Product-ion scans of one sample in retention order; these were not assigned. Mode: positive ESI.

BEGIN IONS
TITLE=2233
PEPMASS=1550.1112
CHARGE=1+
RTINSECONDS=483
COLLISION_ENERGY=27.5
184.0740 100
185.0772 4
125.0002 2
END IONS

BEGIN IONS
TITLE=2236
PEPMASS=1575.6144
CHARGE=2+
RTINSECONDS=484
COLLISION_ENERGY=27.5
502.3303 100
621.4860 70
804.5523 62
805.5602 41
745.4770 35
622.4932 34
599.5040 31
782.5797 22
1639.3539 21
1184.3317 19
747.4959 19
761.1334 19
508.6731 17
1100.0138 17
623.4903 16
303.8768 13
END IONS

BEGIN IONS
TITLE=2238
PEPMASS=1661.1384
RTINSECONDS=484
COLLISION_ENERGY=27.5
621.4876 100
146.9822 54
695.5049 53
696.5109 44
745.4811 42
804.5567 34
622.4945 28
599.5062 18
645.4915 14
746.4856 11
819.5026 10
184.0737 8
1320.0131 8
600.5026 7
521.1903 6
412.3708 6
328.7700 6
431.0293 6
END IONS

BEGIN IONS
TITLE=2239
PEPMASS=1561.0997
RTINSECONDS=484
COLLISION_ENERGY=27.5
146.9821 100
621.4842 92
595.4726 76
622.4902 54
184.0739 52
596.4725 36
719.4667 32
746.4883 31
507.6173 27
776.7354 24
507.6860 22
894.8654 22
752.7095 21
764.0216 20
573.4800 20
388.3043 19
215.3701 18
371.8295 18
END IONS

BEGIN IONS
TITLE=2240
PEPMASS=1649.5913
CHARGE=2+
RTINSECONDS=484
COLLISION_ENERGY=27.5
621.4873 100
804.5519 69
745.4830 53
746.4853 38
622.4948 35
805.5589 32
623.5083 21
599.5082 15
2179.4377 11
1795.8712 11
1293.0975 10
546.7789 9
226.2706 8
END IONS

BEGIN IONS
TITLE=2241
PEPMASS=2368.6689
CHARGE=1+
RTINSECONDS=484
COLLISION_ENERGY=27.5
621.4883 100
745.4771 59
804.5542 58
622.4921 23
805.5502 20
596.2811 14
549.0187 13
295.2568 12
294.0128 12
184.0739 12
163.6369 10
END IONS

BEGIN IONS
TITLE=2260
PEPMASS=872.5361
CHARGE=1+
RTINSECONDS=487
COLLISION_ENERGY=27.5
621.4876 100
146.9823 99
86.0967 37
745.4802 37
804.5531 24
599.5055 24
91.9517 6
465.2386 5
69.0539 5
81.0703 5
95.0859 3
67.0545 3
188.0092 3
END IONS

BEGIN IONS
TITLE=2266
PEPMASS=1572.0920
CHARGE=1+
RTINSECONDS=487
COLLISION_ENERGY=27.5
607.4710 100
621.4893 82
146.9821 63
745.4759 44
184.0742 39
731.4716 29
1493.2694 28
476.3199 23
176.3761 18
175.1102 17
166.7997 14
152.2510 13
134.0178 13
138.2157 12
140.2244 12
END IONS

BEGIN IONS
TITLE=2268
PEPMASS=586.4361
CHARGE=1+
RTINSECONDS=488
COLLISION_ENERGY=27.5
474.3142 100
530.3777 34
418.2520 21
91.9493 7
91.9546 5
474.3823 5
586.4335 5
362.1884 4
530.3047 3
61.9598 3
84.0617 3
61.9628 2
END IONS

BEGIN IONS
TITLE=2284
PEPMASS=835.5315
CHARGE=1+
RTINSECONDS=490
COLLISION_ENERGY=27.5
184.0739 100
185.0776 31
186.0783 15
91.9506 9
86.0968 5
575.5002 5
419.7514 3
406.7822 2
293.9378 2
187.0816 2
122.0174 2
88.8800 2
89.8966 2
END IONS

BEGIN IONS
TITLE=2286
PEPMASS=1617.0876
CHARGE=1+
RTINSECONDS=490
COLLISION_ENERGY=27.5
184.0738 100
621.4855 8
1341.6696 7
1234.0337 7
430.7494 6
846.6313 6
124.9999 6
553.4506 6
266.2957 5
307.1476 5
335.0045 5
146.9819 4
138.9770 3
116.7357 3
END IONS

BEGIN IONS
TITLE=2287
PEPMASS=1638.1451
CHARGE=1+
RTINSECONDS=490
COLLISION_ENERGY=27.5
184.0739 100
146.9818 16
622.4937 15
621.4894 13
1190.9231 11
486.5231 9
542.3201 9
366.6275 8
216.7463 7
151.3510 6
258.7878 6
227.4695 6
227.8760 6
148.4308 5
119.3968 5
END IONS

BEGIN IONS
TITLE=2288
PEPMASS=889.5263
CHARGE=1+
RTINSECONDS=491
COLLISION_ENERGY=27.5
621.4874 100
91.9515 65
146.9822 54
745.4739 41
86.0968 39
804.5430 22
292.3475 14
END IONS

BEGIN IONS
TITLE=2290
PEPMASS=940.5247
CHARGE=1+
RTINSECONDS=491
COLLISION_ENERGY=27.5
621.4880 100
146.9823 88
91.9520 44
745.4731 35
86.0966 25
599.5059 17
804.5415 17
277.8368 15
565.5015 13
268.1567 11
174.0967 10
89.9758 10
END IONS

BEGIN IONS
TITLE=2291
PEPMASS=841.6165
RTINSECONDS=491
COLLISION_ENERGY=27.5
184.0744 100
91.9485 42
803.5546 18
432.4652 17
588.5695 17
234.9687 17
111.0863 15
215.2261 15
END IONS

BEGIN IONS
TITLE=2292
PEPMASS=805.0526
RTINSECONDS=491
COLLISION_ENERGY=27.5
146.9822 100
621.4872 44
86.0967 33
599.5059 13
622.4908 13
91.9525 10
745.4767 7
184.0743 7
81.0703 5
465.2374 4
67.0547 4
600.5079 4
95.0861 4
109.1015 2
69.0536 2
746.4824 2
END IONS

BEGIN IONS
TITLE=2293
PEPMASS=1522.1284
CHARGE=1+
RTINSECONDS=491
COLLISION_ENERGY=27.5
621.4861 100
1192.7361 67
184.0741 64
146.9828 47
352.0664 42
745.4839 38
845.7695 31
1060.3156 30
198.8154 30
441.8051 30
457.1870 30
397.3537 29
435.4938 29
447.6104 28
271.4362 28
127.3465 28
109.6417 27
106.2524 26
END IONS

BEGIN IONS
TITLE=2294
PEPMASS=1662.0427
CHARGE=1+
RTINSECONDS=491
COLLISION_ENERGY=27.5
621.4888 100
146.9821 62
184.0749 62
622.4925 48
1099.2795 34
575.0897 32
1369.8311 32
745.4774 28
705.4750 28
258.8390 23
218.9857 23
295.4361 22
152.7616 20
121.5560 18
147.3459 17
132.4986 16
END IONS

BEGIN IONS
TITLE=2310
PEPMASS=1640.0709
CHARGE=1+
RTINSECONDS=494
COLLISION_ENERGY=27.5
184.0735 100
595.4756 86
146.9817 77
596.4778 69
621.4854 47
770.3941 30
166.9214 21
179.1534 21
179.8507 18
178.3361 18
144.4877 18
130.8937 15
131.8362 15
END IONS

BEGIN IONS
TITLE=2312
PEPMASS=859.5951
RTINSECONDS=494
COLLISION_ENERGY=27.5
184.0740 100
185.0775 19
91.9535 16
186.0786 8
563.6140 5
835.0034 5
86.0969 5
820.8108 5
455.0316 5
296.9246 4
END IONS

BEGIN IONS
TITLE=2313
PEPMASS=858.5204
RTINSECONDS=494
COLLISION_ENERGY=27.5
184.0739 100
185.0774 16
283.0196 12
86.0966 7
186.0785 5
91.9542 3
607.4734 3
91.9484 2
END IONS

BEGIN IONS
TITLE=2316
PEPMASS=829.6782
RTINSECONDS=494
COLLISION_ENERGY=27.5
646.4901 100
146.9821 87
184.0737 57
86.0967 42
645.4875 15
770.4809 11
624.5071 9
91.9543 6
93.0701 5
91.9482 4
81.0701 4
147.9862 3
185.0769 3
87.1002 3
646.3795 3
95.0859 3
89.9689 3
71.0734 3
END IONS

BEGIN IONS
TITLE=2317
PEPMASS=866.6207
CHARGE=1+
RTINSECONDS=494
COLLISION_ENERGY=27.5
184.0738 100
91.9491 12
219.2219 9
210.9828 8
383.2457 8
743.8326 8
259.2135 7
104.1075 7
211.8343 7
167.8864 7
END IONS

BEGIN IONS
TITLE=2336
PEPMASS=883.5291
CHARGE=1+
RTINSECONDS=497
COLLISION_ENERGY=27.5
283.0196 100
184.0739 76
91.9541 13
601.5200 10
91.9478 8
185.0773 8
86.0966 4
265.0097 4
623.5074 4
878.0840 3
95.0859 3
324.0463 3
69.0700 3
368.7428 3
89.0599 3
154.8893 3
136.0213 3
81.0700 2
END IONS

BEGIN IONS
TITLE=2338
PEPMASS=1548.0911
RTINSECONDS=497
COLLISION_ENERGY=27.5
621.4871 100
146.9814 95
184.0736 74
595.4743 73
745.4894 53
583.4730 44
719.4728 43
1489.5397 35
766.5460 34
1274.6218 32
707.4714 28
728.2668 27
652.1601 27
635.7006 27
591.9994 26
435.8235 26
419.2246 25
269.1697 22
END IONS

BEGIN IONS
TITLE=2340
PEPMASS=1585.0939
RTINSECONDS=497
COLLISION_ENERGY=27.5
595.4725 100
146.9818 72
645.4885 44
778.5387 36
596.4738 32
646.4904 31
719.4659 30
1203.8855 25
1560.9962 25
184.0745 19
397.9471 19
185.3033 17
198.1249 16
212.9457 15
215.5687 15
146.9920 14
END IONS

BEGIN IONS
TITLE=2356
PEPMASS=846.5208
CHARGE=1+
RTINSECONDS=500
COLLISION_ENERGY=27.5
595.4719 100
146.9822 74
719.4653 31
86.0966 30
184.0739 23
778.5352 20
573.4890 15
91.9492 8
313.2738 5
463.2233 5
222.0131 2
162.9563 2
185.0772 2
93.0704 2
441.2377 2
END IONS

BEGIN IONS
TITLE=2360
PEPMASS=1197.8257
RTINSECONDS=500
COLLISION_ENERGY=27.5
565.2351 100
91.9504 88
564.2316 87
219.1755 62
677.3649 53
733.4173 47
621.2961 41
563.2278 41
620.2947 40
676.3543 35
732.4161 35
220.1786 32
678.3575 29
734.4261 29
146.9819 22
845.5411 21
566.2375 20
790.4887 18
END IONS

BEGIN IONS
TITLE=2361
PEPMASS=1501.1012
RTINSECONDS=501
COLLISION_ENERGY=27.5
184.0739 100
1193.7633 13
185.0775 5
125.0009 3
574.3676 2
1358.0723 2
1192.7360 2
289.4796 2
745.5665 2
END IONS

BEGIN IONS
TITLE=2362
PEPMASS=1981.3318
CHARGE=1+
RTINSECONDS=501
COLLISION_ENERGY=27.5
621.4871 100
146.9825 44
804.5522 42
745.4844 40
622.4932 33
599.5065 17
595.4720 17
1259.3989 13
1791.5270 12
184.0735 12
1293.2742 11
805.5459 11
421.9724 9
304.4606 8
191.7403 7
194.2566 7
138.9201 5
142.4834 5
END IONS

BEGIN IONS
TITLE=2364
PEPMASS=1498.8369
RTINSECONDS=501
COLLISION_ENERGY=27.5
1191.7534 100
184.0739 36
988.6769 13
1335.6178 7
1040.2439 6
163.8668 6
211.1459 5
END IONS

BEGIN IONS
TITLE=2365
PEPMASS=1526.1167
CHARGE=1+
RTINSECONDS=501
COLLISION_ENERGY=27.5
184.0739 100
125.0003 4
537.5177 4
146.9821 4
107.5743 3
411.5776 3
207.7640 3
241.3470 3
110.6602 3
163.5694 2
END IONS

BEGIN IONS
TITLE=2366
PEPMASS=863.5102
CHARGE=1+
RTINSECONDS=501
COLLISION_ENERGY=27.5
91.9521 100
595.4696 43
146.9820 36
719.4598 27
778.5400 18
316.9431 14
161.0716 13
243.1972 13
422.5132 13
112.9772 12
END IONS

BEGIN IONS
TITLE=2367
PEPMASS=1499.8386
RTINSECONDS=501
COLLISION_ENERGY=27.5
184.0739 100
1192.7552 27
1191.7323 10
377.7492 3
223.1327 3
405.3220 2
END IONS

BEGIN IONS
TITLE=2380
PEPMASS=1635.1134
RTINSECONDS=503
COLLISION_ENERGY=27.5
645.4871 100
646.4907 57
769.4800 35
146.9822 27
770.4835 21
828.5536 17
829.5560 12
623.5059 11
624.5083 7
198.0895 5
513.2408 4
647.4962 3
441.2371 2
644.5375 2
END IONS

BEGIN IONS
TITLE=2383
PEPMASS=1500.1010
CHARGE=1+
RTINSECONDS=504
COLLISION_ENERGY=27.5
184.0739 100
1192.7421 15
1032.9686 8
1258.7328 7
708.4474 7
389.5918 7
490.2134 6
210.7775 6
599.2529 6
400.3011 6
796.1312 6
336.3389 6
369.3321 6
432.8526 6
END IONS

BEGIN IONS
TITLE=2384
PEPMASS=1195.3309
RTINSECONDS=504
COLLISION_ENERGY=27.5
563.2292 100
219.1750 50
619.2922 47
731.4178 47
675.3555 43
729.2934 16
787.4805 13
564.2331 12
843.5386 12
415.1755 10
899.6109 10
732.4208 9
620.2944 8
91.9540 8
676.3594 7
163.1127 7
711.2805 7
471.2388 5
END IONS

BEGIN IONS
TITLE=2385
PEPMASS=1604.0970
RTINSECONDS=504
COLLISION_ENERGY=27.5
184.0743 100
645.4891 99
146.9816 34
769.4806 33
646.4924 23
583.4733 21
553.9650 20
184.0873 19
217.9912 17
206.5940 13
125.0004 9
120.6735 9
END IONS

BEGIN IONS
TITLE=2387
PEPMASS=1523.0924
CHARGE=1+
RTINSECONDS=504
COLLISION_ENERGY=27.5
184.0739 100
795.3593 10
849.8873 10
230.0745 10
244.3816 9
323.0160 9
278.3266 9
320.1183 8
END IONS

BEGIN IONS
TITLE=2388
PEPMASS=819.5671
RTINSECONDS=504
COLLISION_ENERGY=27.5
184.0737 100
185.0775 20
91.9489 18
773.8443 8
315.8601 8
203.1912 7
321.2342 6
71.8875 6
END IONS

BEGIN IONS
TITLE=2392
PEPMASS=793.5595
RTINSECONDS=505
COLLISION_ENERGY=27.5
184.0740 100
542.4926 89
146.9823 51
666.4825 45
91.9524 44
86.0970 36
610.4950 23
561.9287 14
779.0858 12
511.2765 10
534.4757 10
END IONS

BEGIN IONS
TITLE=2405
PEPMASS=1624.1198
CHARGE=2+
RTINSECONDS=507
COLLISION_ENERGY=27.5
645.4873 100
828.5544 57
769.4803 57
646.4926 39
829.5552 33
806.5679 25
770.4797 23
550.3337 20
478.3316 10
623.5086 9
807.5735 9
647.4948 6
551.3340 5
771.4897 5
645.3798 5
1438.0662 5
662.8510 4
491.2589 4
END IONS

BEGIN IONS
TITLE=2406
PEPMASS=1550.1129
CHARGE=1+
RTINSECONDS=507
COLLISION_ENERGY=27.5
184.0740 100
185.0767 4
125.0000 3
806.5685 2
END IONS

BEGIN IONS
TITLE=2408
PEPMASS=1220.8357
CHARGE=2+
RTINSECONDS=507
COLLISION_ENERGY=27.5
184.0739 100
645.4904 58
769.4816 33
646.4939 25
770.4827 23
692.4257 11
806.5842 10
836.8325 10
790.1551 9
623.5071 9
525.4377 9
171.0500 6
END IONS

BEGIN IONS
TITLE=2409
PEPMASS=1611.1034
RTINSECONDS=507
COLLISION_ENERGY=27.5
184.0740 100
645.4870 5
806.5739 4
646.4896 4
125.0004 3
621.4924 3
146.9819 3
769.4875 2
END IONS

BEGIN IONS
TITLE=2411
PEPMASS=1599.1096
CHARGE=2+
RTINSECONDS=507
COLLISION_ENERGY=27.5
645.4824 100
828.5561 73
769.4883 69
646.4916 52
770.4785 46
666.4861 42
2702.9963 35
792.5609 32
609.4887 31
542.4967 26
1344.5033 26
592.4767 23
322.6688 21
283.6215 19
281.0286 19
224.9874 17
221.4910 16
END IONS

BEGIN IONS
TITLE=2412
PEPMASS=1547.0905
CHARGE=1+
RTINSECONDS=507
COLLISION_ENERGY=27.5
184.0738 100
645.4872 9
968.8107 7
769.4650 7
646.8293 6
525.8452 6
342.0835 6
685.8777 6
330.1413 6
384.6963 5
480.6585 5
473.7785 5
483.4301 5
299.8180 5
184.1433 4
146.3721 4
116.9177 3
111.1007 3
END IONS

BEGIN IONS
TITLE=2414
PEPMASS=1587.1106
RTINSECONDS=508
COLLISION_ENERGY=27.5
184.0739 100
542.4951 9
645.4933 6
646.4919 5
865.0629 5
658.7035 4
185.0765 4
266.1940 3
146.9819 3
226.8819 3
197.8478 3
142.9603 2
109.8257 2
END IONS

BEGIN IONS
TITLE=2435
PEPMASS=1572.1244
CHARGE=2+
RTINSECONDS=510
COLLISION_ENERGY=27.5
645.4869 100
769.4808 72
828.5532 70
666.4868 47
542.4923 40
806.5723 34
725.5568 29
646.4886 28
829.5544 23
770.4860 15
623.5057 13
543.4966 13
550.3260 10
667.4902 9
766.5544 7
1124.1572 7
807.5849 7
622.4955 7
END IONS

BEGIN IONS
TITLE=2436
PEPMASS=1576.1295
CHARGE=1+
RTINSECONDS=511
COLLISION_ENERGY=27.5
184.0739 100
185.0768 5
125.0003 2
END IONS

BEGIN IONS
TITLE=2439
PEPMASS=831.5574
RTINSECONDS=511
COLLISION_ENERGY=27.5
184.0740 100
146.9824 24
648.5002 23
86.0968 18
91.9510 8
647.4935 7
87.1003 4
185.0775 4
148.9867 4
772.4907 4
626.5115 3
646.4913 3
147.9852 2
END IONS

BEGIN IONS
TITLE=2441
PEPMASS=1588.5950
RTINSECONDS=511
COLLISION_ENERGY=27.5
184.0739 100
124.9998 2
END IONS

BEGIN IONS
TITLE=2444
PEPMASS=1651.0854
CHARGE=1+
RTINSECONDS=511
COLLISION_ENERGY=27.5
184.0737 100
645.4876 78
1489.3466 51
646.4937 49
967.7532 37
412.4254 36
185.0777 29
163.9637 24
191.2089 24
185.1183 24
173.4295 23
134.5869 21
END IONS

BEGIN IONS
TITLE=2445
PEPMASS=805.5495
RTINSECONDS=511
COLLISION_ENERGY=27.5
184.0739 100
86.0966 5
91.9506 4
END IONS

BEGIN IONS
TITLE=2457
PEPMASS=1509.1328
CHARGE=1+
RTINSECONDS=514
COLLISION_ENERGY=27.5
184.0740 100
125.0001 4
END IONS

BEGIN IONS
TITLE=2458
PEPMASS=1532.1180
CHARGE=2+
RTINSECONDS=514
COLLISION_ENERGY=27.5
666.4855 100
542.4927 77
725.5591 61
667.4896 60
645.4878 56
543.4954 39
646.4908 36
726.5630 36
828.5533 33
770.4828 31
769.4797 31
829.5569 29
623.5040 5
624.5100 4
502.5012 2
1532.1183 2
542.4061 2
725.4282 2
END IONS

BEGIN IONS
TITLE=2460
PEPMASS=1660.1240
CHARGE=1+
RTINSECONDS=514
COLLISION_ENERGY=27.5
645.4874 100
671.5032 88
769.4808 39
795.4959 30
146.9822 29
854.5698 18
828.5530 17
623.5065 9
649.5224 9
198.0893 6
1269.6802 4
513.2415 3
1180.5356 3
646.4880 3
514.2317 3
666.5041 3
372.7619 2
278.6183 2
END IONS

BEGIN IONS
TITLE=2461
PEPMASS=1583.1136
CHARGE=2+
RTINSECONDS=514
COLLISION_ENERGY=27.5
645.4877 100
769.4794 72
828.5530 67
666.4858 56
542.4924 45
725.5585 33
646.4916 24
829.5588 22
770.4902 14
726.5688 10
667.4932 9
543.4991 9
623.5114 9
1593.8341 4
1514.1906 4
651.8826 3
478.0274 3
507.9834 3
END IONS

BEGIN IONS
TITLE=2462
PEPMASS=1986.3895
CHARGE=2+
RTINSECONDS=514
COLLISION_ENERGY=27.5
645.4877 100
828.5533 77
769.4803 68
666.4855 51
646.4911 30
542.4938 28
725.5593 26
770.4819 23
829.5598 23
667.4911 12
726.5645 9
623.5073 8
543.4985 7
3449.0161 5
3471.9136 5
830.5622 4
647.4909 4
925.3591 3
END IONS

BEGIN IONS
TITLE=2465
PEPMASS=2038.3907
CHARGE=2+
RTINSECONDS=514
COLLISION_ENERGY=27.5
645.4885 100
828.5540 76
769.4796 64
646.4919 39
829.5595 39
770.4868 23
623.5087 9
725.5622 6
671.5006 6
830.5668 6
647.4998 5
513.2408 5
2480.0095 5
771.4824 5
542.4914 4
2226.1194 4
679.5413 4
856.5604 3
END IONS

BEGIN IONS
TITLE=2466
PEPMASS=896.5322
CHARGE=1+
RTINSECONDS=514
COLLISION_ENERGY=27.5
645.4877 100
146.9823 34
769.4813 26
91.9539 24
86.0968 21
828.5509 13
91.9474 11
623.5037 9
508.0567 5
487.5215 4
727.3513 4
507.9830 4
758.3585 3
334.8889 3
350.4066 3
206.9714 3
374.6966 3
95.0858 3
END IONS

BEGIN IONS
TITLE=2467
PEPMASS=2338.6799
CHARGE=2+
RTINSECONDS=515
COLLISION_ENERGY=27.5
645.4861 100
828.5546 84
666.4869 66
725.5594 57
769.4790 51
829.5527 44
542.4937 44
646.4911 35
667.4896 30
770.4843 27
726.5646 25
543.4998 22
2840.6172 14
4245.9863 13
1431.1033 13
1597.9949 13
1767.7705 12
766.8931 9
END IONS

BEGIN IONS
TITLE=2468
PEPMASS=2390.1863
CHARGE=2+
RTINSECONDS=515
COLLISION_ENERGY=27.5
645.4886 100
828.5549 72
769.4793 68
829.5534 46
666.4892 38
725.5587 35
646.4960 30
542.4949 28
770.4828 27
671.5070 17
726.5610 16
1866.6399 16
795.4896 15
543.4975 14
1597.9159 12
667.4869 12
685.6238 10
608.0417 10
END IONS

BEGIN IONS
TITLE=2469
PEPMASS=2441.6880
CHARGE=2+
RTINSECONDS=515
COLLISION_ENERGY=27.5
645.4883 100
828.5514 100
769.4836 88
770.4837 46
829.5572 42
646.4888 39
2215.5935 13
3248.2998 12
666.4825 11
647.4969 10
725.5584 10
1425.9308 9
623.5070 9
587.1788 9
472.9164 8
END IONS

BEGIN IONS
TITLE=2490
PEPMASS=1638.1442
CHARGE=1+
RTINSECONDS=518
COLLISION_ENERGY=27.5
184.0740 100
185.0775 5
125.0002 3
END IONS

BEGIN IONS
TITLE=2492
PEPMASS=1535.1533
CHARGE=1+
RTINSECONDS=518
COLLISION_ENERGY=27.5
184.0739 100
185.0775 7
125.0002 4
END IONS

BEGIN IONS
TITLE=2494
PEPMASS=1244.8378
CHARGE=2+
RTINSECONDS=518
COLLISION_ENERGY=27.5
645.4866 100
671.5038 65
769.4803 59
828.5550 40
646.4888 27
795.4943 27
854.5748 22
672.5074 17
701.5583 15
623.5054 12
796.5043 12
770.4821 11
577.5630 11
829.5574 10
855.5853 9
760.6372 8
1841.3280 6
773.6892 5
END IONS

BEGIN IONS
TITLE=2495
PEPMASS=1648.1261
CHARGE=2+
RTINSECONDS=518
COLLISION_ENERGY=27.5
645.4877 100
769.4794 55
828.5552 49
671.5033 43
646.4946 35
770.4868 24
795.4969 22
854.5713 21
829.5533 20
701.5610 17
760.6319 15
577.5664 15
855.5754 13
672.5137 13
830.5565 8
1533.3564 8
702.5690 8
1299.0240 7
END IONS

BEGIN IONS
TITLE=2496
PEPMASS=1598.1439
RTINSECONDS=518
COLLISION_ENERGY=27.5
184.0739 100
645.4897 17
769.4845 9
671.5049 8
146.9815 8
542.4964 8
646.4941 7
666.4902 6
667.4916 5
609.4896 4
577.5684 4
701.5601 4
124.9995 4
781.8401 4
725.5679 4
307.6250 4
1502.9916 4
647.4789 3
END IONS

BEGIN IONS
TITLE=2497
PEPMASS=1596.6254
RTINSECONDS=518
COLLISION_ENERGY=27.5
645.4857 100
184.0739 77
542.4918 66
146.9823 50
671.5017 45
666.4908 45
577.5681 37
769.4853 36
646.4925 35
795.5081 26
828.5649 26
725.5563 21
701.5587 20
702.5728 20
672.5092 20
578.5678 15
543.5002 14
1591.0244 13
END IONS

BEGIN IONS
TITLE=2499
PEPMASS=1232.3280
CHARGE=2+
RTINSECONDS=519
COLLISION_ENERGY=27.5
645.4875 100
646.4897 47
769.4780 47
828.5516 33
829.5562 25
770.4877 24
577.5654 18
701.5568 14
671.5031 12
760.6337 10
854.5710 9
308.8743 6
251.0694 5
173.6383 4
END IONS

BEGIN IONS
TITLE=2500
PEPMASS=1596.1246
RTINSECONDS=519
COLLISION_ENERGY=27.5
184.0738 100
542.4951 91
645.4882 91
666.4871 61
671.5088 58
577.5649 48
146.9812 45
769.4783 44
646.4901 44
701.5618 32
672.5096 27
1057.4117 23
854.5723 22
828.5589 22
543.4997 22
1124.9746 21
1000.8761 21
795.4952 20
END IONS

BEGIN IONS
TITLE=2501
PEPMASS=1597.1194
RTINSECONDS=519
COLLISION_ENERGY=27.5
645.4872 100
184.0744 91
646.4942 52
542.4957 45
671.5062 45
146.9817 43
666.4852 36
828.5540 35
672.5074 26
701.5594 23
769.4790 22
543.4929 22
702.5540 21
577.5672 20
725.5626 19
796.4966 19
1235.6631 18
541.0431 16
END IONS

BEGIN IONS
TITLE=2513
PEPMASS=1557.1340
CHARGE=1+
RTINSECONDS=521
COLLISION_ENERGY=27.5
542.4937 100
666.4864 87
577.5641 61
671.5008 57
672.5054 49
543.4951 47
667.4939 43
701.5597 38
796.5013 31
725.5654 28
146.9816 28
795.4990 21
184.0739 20
760.6319 18
1503.6888 14
776.8558 14
578.5644 11
258.6512 9
END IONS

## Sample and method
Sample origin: Mus musculus
Instrument: Thermo Q Exactive Orbitrap
Material: blood plasma
Treatment: dimethyl fumarate
Medium: high-fat diet
Sample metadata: sample source: Plasma; diet: HFD; chromatography: Reversed phase; Thermo Acclaim C30 (150 x 2.1mm,3um)
Study: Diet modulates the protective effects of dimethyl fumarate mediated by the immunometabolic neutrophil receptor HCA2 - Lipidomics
